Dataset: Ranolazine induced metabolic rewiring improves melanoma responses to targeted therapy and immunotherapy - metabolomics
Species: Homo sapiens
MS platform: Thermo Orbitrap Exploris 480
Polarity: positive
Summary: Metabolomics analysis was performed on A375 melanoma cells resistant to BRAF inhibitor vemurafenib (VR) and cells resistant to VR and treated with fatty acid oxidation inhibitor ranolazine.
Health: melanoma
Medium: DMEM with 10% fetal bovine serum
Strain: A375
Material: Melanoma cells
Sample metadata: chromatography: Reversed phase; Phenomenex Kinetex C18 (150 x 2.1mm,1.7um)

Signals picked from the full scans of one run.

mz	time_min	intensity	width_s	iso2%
159.076	4.51	4.9e4	32	-
83.039	4.55	5.0e4	25	-
119.029	4.55	4.9e4	6	-
99.512	4.55	6.6e5	4	-
159.965	4.55	5.1e4	9	-
185.117	4.55	4.9e4	6	-
71.029	4.55	4.7e4	10	-
142.962	4.56	4.9e4	12	-
99.512	4.58	6.7e5	3	-
219.174	4.58	4.5e4	21	-
111.530	4.60	5.8e4	1	-
156.138	4.60	4.6e4	48	-
102.553	4.60	4.5e4	9	-
171.102	4.62	8.1e4	6	-
250.612	4.62	4.5e4	18	-
99.512	4.64	6.8e5	5	-
185.117	4.64	5.5e4	5	-
161.092	4.64	4.8e4	33	-
159.102	4.65	5.4e4	30	-
171.102	4.66	6.7e4	1	-
111.522	4.66	6.9e4	8	-
185.117	4.68	5.1e4	4	-
171.101	4.69	7.3e4	2	-
98.014	4.69	6.4e4	12	-
88.023	4.69	5.8e4	1	-
110.522	4.70	1.5e5	1	-
227.411	4.71	7.3e4	2	-
119.029	4.71	4.6e4	9	-
110.522	4.74	1.5e5	3	-
88.023	4.74	4.8e4	2	-
99.512	4.75	6.2e5	2	-
98.514	4.75	4.8e4	2	-
98.015	4.75	5.5e4	4	-
171.102	4.76	7.1e4	5	-
88.023	4.76	6.6e4	2	-
185.117	4.76	5.1e4	3	-
113.096	4.76	4.5e4	34	-
99.512	4.77	6.5e5	1	-
98.514	4.77	5.2e4	5	-
110.522	4.79	1.5e5	1	-
